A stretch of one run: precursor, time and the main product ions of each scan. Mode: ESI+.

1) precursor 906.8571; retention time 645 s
>25%: 226.953, 362.924, 430.914, 494.567, 495.570, 496.583, 566.888, 903.711. <25%: 375.218, 375.250, 387.096, 499.908, 514.871, 842.570.

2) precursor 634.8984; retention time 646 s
>25%: 226.952. <25%: 111.116, 158.964, 227.952, 228.958, 294.943, 362.931, 380.200, 398.194, 521.867, 631.497, 632.559, 633.320, 633.398.

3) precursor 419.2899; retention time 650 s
>25%: 123.093, 185.107, 193.086, 194.215, 195.098, 235.131, 237.116, 237.137, 305.194, 315.204, 342.311, 389.735, 417.253, 417.296.

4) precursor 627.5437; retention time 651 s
>25%: 91.912, 101.073, 123.117, 127.154, 163.077, 187.152, 215.142, 226.954, 277.152, 371.252, 372.257, 380.195, 598.376, 625.591.

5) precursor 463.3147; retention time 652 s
>25%: 140.042, 181.092, 237.144, 261.144, 280.212, 307.153, 337.159, 337.197, 363.315, 365.264, 385.000, 392.144, 461.318, 461.360.

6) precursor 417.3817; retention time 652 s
>25%: 108.055, 116.062, 191.104, 221.109, 233.115, 235.128, 251.128, 294.141, 343.790, 357.241, 359.271, 373.231, 400.393, 415.234.

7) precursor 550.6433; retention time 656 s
>25%: 109.102, 145.063, 226.950, 254.283, 282.309, 377.272, 423.231, 459.375, 487.416, 518.354, 548.347, 548.588, 548.605, 548.855.

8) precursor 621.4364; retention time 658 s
>25%: 215.121, 216.921, 226.949, 280.198, 457.756, 511.298, 521.219, 523.220, 566.389, 618.457, 618.874, 619.329, 619.394, 619.431.

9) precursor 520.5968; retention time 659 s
>25%: 97.103, 104.080, 111.048, 130.156, 249.109, 263.164, 291.151, 409.173, 421.310, 517.378, 517.466, 518.377, 518.424, 518.563.

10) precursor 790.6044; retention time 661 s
>25%: 158.963, 226.954, 243.947, 308.209, 409.094, 419.828, 430.917, 432.925, 441.109, 447.911, 494.570, 495.570, 782.147, 788.539.

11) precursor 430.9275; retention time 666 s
>25%: 90.979, 121.102, 158.965, 226.951, 319.186, 371.200, 429.223. <25%: 86.875, 181.086, 219.140, 293.180, 321.244, 383.229, 429.287.

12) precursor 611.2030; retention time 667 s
>25%: 221.082, 282.312, 299.064, 355.070, 356.071, 357.065, 385.271, 418.993. <25%: 149.043, 267.001, 285.012, 386.275, 415.040, 608.421.

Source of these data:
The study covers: Acropora, Porites
MS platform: maXis
Material: coral or algae tissue disc
Transect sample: C
Method: maXis qTOF positive mode
Extract: 70% methanol
Setting: Starbuck island
Dataset: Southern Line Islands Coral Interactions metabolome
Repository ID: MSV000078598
